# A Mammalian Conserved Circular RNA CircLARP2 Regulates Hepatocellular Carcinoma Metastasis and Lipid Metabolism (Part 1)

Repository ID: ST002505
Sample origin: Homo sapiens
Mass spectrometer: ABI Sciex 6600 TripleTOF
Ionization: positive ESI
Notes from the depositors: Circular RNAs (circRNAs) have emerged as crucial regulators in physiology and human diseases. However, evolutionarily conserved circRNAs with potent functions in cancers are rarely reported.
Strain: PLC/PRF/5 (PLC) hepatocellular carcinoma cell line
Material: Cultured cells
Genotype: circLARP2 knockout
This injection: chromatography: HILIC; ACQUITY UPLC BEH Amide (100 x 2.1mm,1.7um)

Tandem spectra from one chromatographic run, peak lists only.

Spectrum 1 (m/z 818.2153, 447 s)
235.021 (82) 320.112 (82) 355.062 (164) 355.091 (164) 455.100 (246) 455.115 (164) 484.098 (246) 484.120 (246)
484.129 (164) 530.113 (408) 530.142 (704) 530.155 (326) 584.135 (328) 584.182 (164) 659.187 (999) 689.152 (328)
689.192 (246) 689.225 (164) 743.151 (164) 743.173 (246) 743.189 (164) 774.202 (164)

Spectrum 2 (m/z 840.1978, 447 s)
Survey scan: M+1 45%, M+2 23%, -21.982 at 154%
284.135 (27) 659.191 (27) 667.119 (27) 711.141 (108) 725.145 (27) 762.238 (27) 762.265 (27) 796.154 (27)
796.217 (54) 796.241 (81) 796.261 (27) 818.195 (27) 818.243 (54) 818.364 (27) 818.392 (54) 822.183 (27)
831.351 (27) 840.187 (999)

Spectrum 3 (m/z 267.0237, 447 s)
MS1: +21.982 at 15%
72.082 (250) 110.071 (250) 119.011 (250) 120.965 (999)

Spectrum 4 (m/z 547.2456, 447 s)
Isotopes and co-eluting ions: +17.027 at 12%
70.064 (34) 120.078 (67) 130.094 (34) 175.120 (34) 259.129 (34) 272.086 (34) 355.112 (34) 355.136 (34)
450.250 (34) 545.570 (34) 545.744 (67) 547.238 (999)

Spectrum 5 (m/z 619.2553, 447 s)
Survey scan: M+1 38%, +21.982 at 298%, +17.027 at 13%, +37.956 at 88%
72.076 (96) 171.114 (96) 227.069 (96) 233.114 (96) 245.085 (96) 288.114 (191) 288.126 (96) 316.082 (96)
316.120 (947) 387.096 (96) 387.160 (999) 473.191 (96) 473.212 (287) 486.178 (191) 486.200 (191) 486.209 (96)
486.237 (191) 547.238 (96)

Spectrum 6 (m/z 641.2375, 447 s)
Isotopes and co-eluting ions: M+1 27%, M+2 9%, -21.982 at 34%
204.084 (13) 226.153 (13) 316.117 (13) 381.134 (13) 397.158 (38) 397.197 (13) 480.198 (25) 480.210 (13)
480.247 (13) 495.171 (25) 508.169 (13) 508.198 (38) 508.220 (25) 526.196 (25) 526.209 (25) 573.314 (13)
623.202 (13) 623.227 (38) 639.209 (13) 639.266 (25) 641.236 (999)

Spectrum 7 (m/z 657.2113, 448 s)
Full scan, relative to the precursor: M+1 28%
413.135 (51) 413.155 (26) 496.188 (26) 524.160 (51) 524.180 (26) 542.184 (26) 639.216 (26) 641.204 (51)
641.243 (77) 641.268 (51) 655.145 (26) 655.181 (26) 657.208 (999)

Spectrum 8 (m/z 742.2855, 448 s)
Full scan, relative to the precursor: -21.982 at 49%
70.061 (29) 426.962 (29) 498.190 (29) 525.248 (29) 623.234 (29) 657.212 (29) 724.302 (29) 724.366 (29)
742.293 (999)

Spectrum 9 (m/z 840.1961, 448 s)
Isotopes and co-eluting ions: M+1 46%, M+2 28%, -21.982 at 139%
633.148 (29) 667.134 (29) 711.148 (57) 742.293 (57) 762.222 (57) 796.182 (57) 796.233 (57) 822.163 (29)
837.558 (29) 840.195 (999)

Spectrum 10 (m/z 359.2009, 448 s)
70.058 (500) 70.066 (500) 84.080 (500) 88.077 (500) 123.047 (500) 124.047 (500) 128.065 (500) 129.104 (999)
167.079 (500) 175.117 (500) 175.132 (999) 185.082 (999) 206.949 (500) 227.107 (999) 244.156 (500) 254.166 (999)
342.193 (500)

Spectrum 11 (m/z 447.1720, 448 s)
110.073 (93) 112.052 (999) 112.074 (93) 152.088 (186) 156.071 (93) 177.112 (93) 180.070 (186) 230.105 (93)
241.124 (93) 246.083 (93) 263.094 (93) 285.108 (93) 285.136 (93) 287.180 (93) 298.149 (93) 309.114 (186)
309.133 (93) 318.170 (93) 327.112 (93) 327.145 (186) 363.141 (186) 430.197 (186)

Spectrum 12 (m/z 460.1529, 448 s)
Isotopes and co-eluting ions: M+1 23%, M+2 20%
108.047 (78) 116.070 (78) 119.090 (156) 129.099 (78) 152.054 (78) 156.072 (78) 226.062 (78) 244.158 (78)
257.077 (234) 257.095 (78) 299.108 (78) 331.109 (156) 442.154 (78) 442.177 (78) 460.154 (999)

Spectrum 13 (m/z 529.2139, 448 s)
97.031 (84) 180.089 (999) 184.069 (42) 197.125 (42) 206.049 (42) 272.177 (42) 311.123 (42) 414.216 (42)
416.964 (42) 529.211 (42)

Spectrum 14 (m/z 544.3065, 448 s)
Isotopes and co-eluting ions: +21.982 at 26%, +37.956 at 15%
70.062 (333) 129.101 (666) 129.110 (666) 136.059 (333) 169.089 (666) 169.096 (333) 180.089 (333) 218.130 (333)
218.152 (666) 226.149 (333) 238.101 (333) 297.199 (999) 327.178 (666) 369.210 (333) 386.227 (999) 386.265 (666)
398.187 (333) 416.146 (333) 430.031 (333) 430.058 (333) 473.271 (666) 526.306 (666)

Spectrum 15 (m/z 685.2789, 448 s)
263.151 (666) 315.146 (333) 315.176 (333) 341.012 (333) 356.064 (333) 564.236 (333) 598.263 (666) 607.254 (333)
607.296 (666) 607.320 (333) 641.272 (999) 641.326 (333)

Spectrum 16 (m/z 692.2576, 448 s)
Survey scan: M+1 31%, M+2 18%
155.072 (999) 156.085 (999) 436.211 (999) 546.214 (999) 685.399 (999)

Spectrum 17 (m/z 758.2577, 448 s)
120.074 (171) 148.048 (171) 281.060 (171) 429.085 (342) 503.105 (171) 692.229 (171) 758.252 (999)

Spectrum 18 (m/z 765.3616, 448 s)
316.108 (124) 387.147 (248) 387.163 (124) 486.207 (124) 486.232 (999) 653.080 (124) 765.365 (248)

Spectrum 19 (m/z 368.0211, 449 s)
59.060 (333) 70.060 (333) 70.069 (333) 110.072 (666) 110.076 (333) 114.054 (333) 124.934 (666) 134.025 (333)
141.942 (333) 142.938 (999) 156.016 (999) 156.072 (666) 166.999 (333) 168.005 (666) 184.076 (333) 231.112 (333)
235.114 (333) 235.133 (666) 253.101 (333) 253.116 (666) 256.976 (666) 266.077 (666)

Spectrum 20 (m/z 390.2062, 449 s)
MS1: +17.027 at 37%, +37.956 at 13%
70.066 (666) 120.073 (333) 129.069 (999) 130.053 (333) 147.074 (333) 176.122 (333) 197.095 (333) 262.149 (333)
303.176 (333)

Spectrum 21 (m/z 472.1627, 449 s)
72.076 (201) 129.104 (401) 178.075 (201) 183.147 (201) 245.110 (201) 245.123 (201) 252.060 (201) 352.101 (201)
357.155 (201) 380.096 (201) 415.150 (201) 454.130 (201) 454.163 (201) 472.162 (999)

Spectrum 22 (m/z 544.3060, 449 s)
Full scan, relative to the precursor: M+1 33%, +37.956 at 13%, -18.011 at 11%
101.074 (116) 110.069 (116) 129.098 (231) 136.068 (231) 137.053 (116) 159.078 (116) 169.098 (116) 184.078 (116)
218.157 (347) 238.101 (116) 238.123 (116) 244.125 (116) 256.121 (231) 297.175 (231) 297.194 (347) 299.167 (116)
327.146 (116) 386.230 (578) 424.218 (116) 425.179 (116) 526.281 (347) 544.301 (999)

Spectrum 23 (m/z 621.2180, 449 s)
44.049 (136) 70.065 (136) 112.049 (271) 213.079 (136) 330.060 (136) 465.981 (271) 483.157 (136) 501.140 (136)
501.172 (407) 501.194 (407) 501.225 (136) 563.239 (136) 621.223 (999)

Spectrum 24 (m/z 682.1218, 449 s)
70.059 (351) 104.054 (702) 126.055 (351) 127.081 (176) 136.054 (176) 155.080 (176) 195.108 (176) 318.019 (176)
416.012 (351) 484.254 (351) 490.735 (351) 530.036 (878) 530.062 (702) 532.741 (527) 532.767 (878) 532.787 (702)
533.254 (351) 533.290 (351) 661.362 (527) 661.388 (527) 665.072 (527) 665.126 (999)

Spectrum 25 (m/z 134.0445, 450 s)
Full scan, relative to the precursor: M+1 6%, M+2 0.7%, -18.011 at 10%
43.018 (999)

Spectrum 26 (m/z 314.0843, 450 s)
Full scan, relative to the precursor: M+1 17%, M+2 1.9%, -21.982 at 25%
182.083 (999) 226.056 (999) 226.073 (500) 252.082 (999) 296.071 (999)

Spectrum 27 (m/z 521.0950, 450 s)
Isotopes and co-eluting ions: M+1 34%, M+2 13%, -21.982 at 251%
70.067 (134) 182.038 (67) 221.051 (134) 233.004 (67) 247.985 (67) 248.002 (201) 251.081 (67) 260.067 (134)
274.023 (67) 278.074 (134) 279.056 (134) 279.073 (67) 296.098 (134) 328.048 (67) 362.036 (268) 389.126 (67)
390.849 (67) 392.045 (601) 392.103 (67) 401.210 (67) 449.086 (134) 521.100 (999)

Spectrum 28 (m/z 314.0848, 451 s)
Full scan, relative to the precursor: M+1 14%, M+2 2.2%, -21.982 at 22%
215.050 (999) 226.058 (999) 226.075 (999) 252.073 (999) 252.080 (999) 296.049 (999) 296.068 (999)

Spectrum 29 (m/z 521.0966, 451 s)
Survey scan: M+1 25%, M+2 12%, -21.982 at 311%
89.055 (97) 112.056 (97) 221.059 (97) 232.998 (97) 247.989 (193) 248.002 (290) 260.069 (97) 278.055 (97)
279.061 (97) 296.088 (387) 335.028 (97) 362.049 (97) 392.053 (999) 392.086 (193) 403.039 (97) 403.070 (97)
446.065 (97) 449.077 (97) 449.103 (97) 464.053 (97) 464.077 (97) 521.096 (813)

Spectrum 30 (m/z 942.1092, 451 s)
136.061 (105) 289.010 (11) 307.032 (11) 330.054 (82) 398.193 (11) 421.080 (11) 470.255 (11) 501.011 (11)
501.036 (22) 541.275 (11) 556.094 (11) 556.114 (11) 556.137 (11) 613.033 (44) 613.071 (63) 693.060 (22)
789.018 (44) 789.045 (93) 807.036 (33) 807.072 (33) 939.163 (22) 942.115 (999)

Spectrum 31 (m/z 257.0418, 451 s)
43.017 (999) 67.048 (500) 71.052 (500) 81.030 (500) 90.051 (999) 90.061 (999) 98.980 (500) 99.043 (999)
110.058 (500) 111.045 (999) 114.066 (999) 123.984 (500) 195.004 (500) 212.048 (999)

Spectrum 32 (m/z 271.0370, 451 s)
56.049 (26) 57.073 (26) 59.056 (26) 83.066 (77) 93.044 (102) 99.051 (26) 110.069 (999) 152.068 (26)
156.069 (26) 237.080 (26)

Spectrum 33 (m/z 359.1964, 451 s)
70.062 (999) 102.055 (87) 129.107 (87) 130.081 (87) 133.063 (87) 136.053 (87) 147.106 (87) 175.117 (87)
185.090 (87) 195.080 (174) 199.097 (87) 199.112 (434) 199.126 (87) 227.054 (87) 227.077 (87) 244.094 (174)
244.160 (261)

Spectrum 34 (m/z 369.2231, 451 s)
70.063 (666) 112.084 (333) 114.046 (333) 149.102 (333) 157.099 (333) 157.104 (666) 157.111 (333) 170.002 (999)
213.117 (666) 237.128 (333) 252.042 (333) 254.157 (999) 281.071 (333) 352.205 (333)

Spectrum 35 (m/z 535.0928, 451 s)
70.068 (65) 97.028 (32) 112.047 (999) 123.056 (65) 199.103 (32) 212.044 (162) 226.083 (32) 228.095 (97)
323.013 (32) 324.049 (161) 324.089 (32) 332.153 (65) 332.171 (32) 415.223 (32) 517.238 (32)

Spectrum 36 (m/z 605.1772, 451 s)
138.055 (183) 144.059 (92) 150.054 (92) 150.062 (92) 168.052 (92) 168.063 (183) 186.060 (92) 186.072 (183)
186.085 (183) 204.090 (999) 206.050 (92) 312.905 (92) 314.074 (183) 348.061 (92) 362.980 (92) 378.956 (92)
426.974 (92) 426.994 (183) 442.904 (92) 442.972 (667) 442.996 (92) 459.204 (92)

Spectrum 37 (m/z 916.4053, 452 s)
212.048 (50) 486.185 (50) 659.292 (50) 659.307 (50) 737.851 (50) 783.367 (101) 859.408 (50) 859.890 (50)
859.935 (50) 898.382 (101) 898.424 (50) 913.545 (50) 916.393 (999)

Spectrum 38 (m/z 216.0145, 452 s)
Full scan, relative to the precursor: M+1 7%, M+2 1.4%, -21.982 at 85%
136.053 (999)

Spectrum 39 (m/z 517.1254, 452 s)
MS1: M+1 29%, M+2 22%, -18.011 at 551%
69.031 (200) 84.044 (200) 97.028 (999) 112.053 (400) 177.026 (400) 177.043 (599) 179.032 (200) 179.055 (200)
187.076 (200) 203.038 (200) 209.006 (400) 211.024 (400) 221.053 (200) 223.068 (200) 223.080 (200) 227.080 (200)
253.085 (200) 274.968 (200) 305.080 (400) 355.060 (400) 355.089 (400) 397.089 (400)

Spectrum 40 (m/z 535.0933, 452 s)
96.051 (27) 97.031 (27) 112.049 (999) 114.058 (27) 123.056 (55) 136.048 (27) 136.069 (27) 212.030 (55)
212.040 (193) 212.058 (55) 216.010 (27) 226.064 (55) 228.089 (27) 231.101 (27) 324.047 (136) 324.064 (314)
324.095 (27) 332.130 (27) 415.232 (27) 428.026 (27) 517.241 (27)

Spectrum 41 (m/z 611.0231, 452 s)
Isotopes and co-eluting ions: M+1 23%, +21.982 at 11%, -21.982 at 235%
221.085 (46) 336.950 (46) 355.081 (92) 356.053 (46) 368.984 (92) 369.005 (229) 369.040 (46) 427.023 (46)
430.956 (46) 448.973 (999) 566.973 (46) 568.312 (46)

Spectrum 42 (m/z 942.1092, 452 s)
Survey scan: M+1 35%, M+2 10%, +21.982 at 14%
136.058 (77) 289.017 (8) 307.034 (12) 330.067 (84) 403.050 (8) 421.060 (8) 421.077 (16) 483.017 (8)
501.042 (8) 595.051 (8) 613.054 (32) 636.087 (8) 693.009 (12) 789.046 (32) 789.117 (8) 807.048 (29)
807.116 (8) 924.083 (12) 924.143 (8) 939.121 (8) 939.177 (12) 942.103 (999)

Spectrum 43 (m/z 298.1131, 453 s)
55.016 (47) 69.030 (47) 74.019 (47) 76.021 (47) 84.042 (47) 85.037 (93) 92.019 (140) 97.026 (47)
112.034 (47) 113.037 (93) 122.020 (47) 122.028 (93) 130.051 (93) 130.064 (93) 131.046 (140) 131.992 (47)
136.059 (999) 144.010 (47) 162.027 (47) 177.030 (233) 235.027 (93)

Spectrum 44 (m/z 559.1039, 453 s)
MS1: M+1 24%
136.059 (568) 180.085 (31) 348.072 (999)

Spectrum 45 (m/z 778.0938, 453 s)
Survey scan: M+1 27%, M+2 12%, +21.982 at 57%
90.053 (17) 114.058 (26) 132.075 (17) 212.040 (999) 374.103 (26) 616.005 (26) 616.054 (72)

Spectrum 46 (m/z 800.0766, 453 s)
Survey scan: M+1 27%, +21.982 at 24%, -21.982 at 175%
132.063 (31) 132.081 (31) 136.049 (31) 154.060 (63) 154.070 (31) 212.030 (63) 212.044 (94) 216.010 (63)
234.012 (31) 234.029 (94) 313.973 (31) 378.052 (63) 396.073 (157) 396.095 (63) 426.989 (999) 506.932 (31)
506.958 (31) 589.029 (157) 620.029 (63) 620.054 (63) 638.031 (248) 800.081 (63)

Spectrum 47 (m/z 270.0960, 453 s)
42.032 (64) 44.049 (32) 59.058 (999) 70.065 (16) 90.049 (48) 90.059 (16) 114.058 (16) 114.064 (32)
136.059 (32) 136.066 (32) 194.032 (16) 212.038 (32)

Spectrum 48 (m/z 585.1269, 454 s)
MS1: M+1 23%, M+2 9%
97.027 (805) 98.030 (438) 113.030 (24) 114.064 (36) 132.083 (80) 176.998 (36) 177.998 (36) 194.022 (24)
194.038 (24) 195.021 (24) 212.040 (999) 228.057 (59) 228.074 (47) 274.971 (77) 275.981 (59) 292.980 (101)
293.983 (90) 307.042 (86) 308.030 (80) 374.095 (36) 405.008 (298) 406.001 (371)

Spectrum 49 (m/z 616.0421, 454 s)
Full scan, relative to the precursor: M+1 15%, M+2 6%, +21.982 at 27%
90.052 (11) 112.049 (11) 114.067 (46) 194.034 (29) 194.042 (11) 212.042 (999)

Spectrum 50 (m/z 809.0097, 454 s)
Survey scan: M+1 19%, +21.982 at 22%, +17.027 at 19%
97.027 (355) 209.055 (41) 212.032 (21) 212.056 (21) 227.063 (82) 274.971 (103) 292.977 (103) 293.001 (62)
307.040 (128) 325.052 (41) 354.925 (41) 387.009 (41) 405.011 (999) 484.978 (420) 501.030 (82) 501.052 (41)
501.071 (41) 580.968 (41) 696.988 (41) 711.000 (41) 711.030 (41) 809.010 (222)

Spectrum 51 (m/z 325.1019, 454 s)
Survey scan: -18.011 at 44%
44.048 (94) 69.032 (19) 86.067 (19) 90.053 (369) 97.026 (266) 112.053 (28) 113.036 (37) 113.049 (28)
114.063 (399) 132.076 (999) 194.032 (19) 195.020 (28) 212.040 (82)

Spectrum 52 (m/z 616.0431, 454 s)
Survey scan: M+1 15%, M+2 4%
90.055 (16) 114.064 (27) 194.032 (30) 212.044 (999)

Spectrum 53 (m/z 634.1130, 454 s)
114.067 (31) 132.072 (47) 194.030 (16) 212.044 (999) 292.006 (16) 405.059 (16) 405.081 (23) 423.075 (161)

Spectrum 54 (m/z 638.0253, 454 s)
114.067 (22) 132.076 (87) 136.048 (65) 136.059 (22) 200.915 (22) 200.931 (22) 212.038 (44) 216.018 (176)
216.984 (22) 234.027 (159) 249.033 (22) 249.057 (44) 296.930 (22) 313.983 (22) 314.975 (44) 328.986 (22)
329.009 (87) 329.024 (44) 347.004 (44) 426.980 (999) 427.088 (44) 506.945 (44)

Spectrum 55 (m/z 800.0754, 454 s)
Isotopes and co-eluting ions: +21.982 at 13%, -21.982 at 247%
114.067 (32) 132.075 (96) 136.049 (32) 154.058 (64) 212.030 (32) 216.016 (64) 234.018 (32) 378.060 (64)
378.090 (32) 396.048 (32) 396.065 (128) 396.073 (159) 425.675 (32) 426.986 (999) 506.974 (96) 558.045 (64)
558.071 (32) 589.026 (127) 589.047 (159) 589.105 (64) 638.046 (436) 800.066 (64)

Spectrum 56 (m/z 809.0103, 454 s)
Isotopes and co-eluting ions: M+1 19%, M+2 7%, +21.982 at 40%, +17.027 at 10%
97.027 (349) 113.037 (30) 176.992 (30) 227.059 (119) 227.071 (89) 274.957 (119) 274.987 (60) 292.975 (149)
292.994 (89) 307.040 (191) 325.029 (30) 354.935 (30) 372.946 (30) 405.005 (999) 426.966 (30) 484.981 (329)
500.999 (60) 501.018 (60) 501.046 (89) 580.992 (30) 696.966 (30) 809.022 (214)

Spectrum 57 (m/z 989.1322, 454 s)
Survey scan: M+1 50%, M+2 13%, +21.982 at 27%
132.078 (46) 212.044 (476) 325.093 (23) 343.107 (93) 343.127 (70) 374.087 (46) 374.109 (46) 374.125 (23)
384.150 (23) 404.985 (23) 405.039 (23) 405.064 (70) 423.078 (999) 585.128 (265) 616.033 (456) 747.134 (70)
778.107 (70) 809.034 (46) 827.052 (115) 827.068 (163) 827.161 (46) 989.142 (46)

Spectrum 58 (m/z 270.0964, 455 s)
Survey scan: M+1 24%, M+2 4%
42.033 (47) 44.049 (47) 46.025 (16) 59.061 (999) 90.048 (32) 114.066 (47) 122.997 (32) 123.978 (16)
212.032 (32)

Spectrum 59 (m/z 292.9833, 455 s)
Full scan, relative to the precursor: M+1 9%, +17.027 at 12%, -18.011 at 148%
59.061 (999) 97.023 (666) 98.981 (666) 98.991 (333) 114.057 (666) 132.062 (999) 160.070 (999) 178.955 (666)
195.037 (333)

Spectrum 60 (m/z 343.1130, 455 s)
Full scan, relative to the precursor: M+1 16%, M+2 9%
44.048 (31) 72.078 (34) 90.055 (233) 132.075 (999)

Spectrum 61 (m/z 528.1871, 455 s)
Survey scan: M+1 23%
126.060 (77) 138.055 (231) 168.065 (309) 186.072 (309) 186.087 (154) 204.089 (999) 212.046 (231) 366.130 (77)

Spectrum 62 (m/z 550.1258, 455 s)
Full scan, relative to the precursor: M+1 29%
72.080 (54) 130.057 (161) 136.041 (107) 177.033 (999) 211.024 (161) 211.067 (161) 231.039 (423) 235.021 (107)
243.033 (161) 243.042 (215) 245.052 (215) 271.030 (161) 288.057 (161) 288.074 (107) 306.062 (107) 322.059 (107)
346.054 (107) 421.060 (214) 421.091 (468) 475.079 (215) 475.101 (215) 550.119 (161)

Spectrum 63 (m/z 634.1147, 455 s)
114.061 (17) 132.071 (41) 194.026 (12) 212.046 (999) 227.126 (12) 325.095 (12) 387.069 (12) 405.053 (12)
405.070 (12) 421.769 (12) 423.072 (230) 634.108 (12)
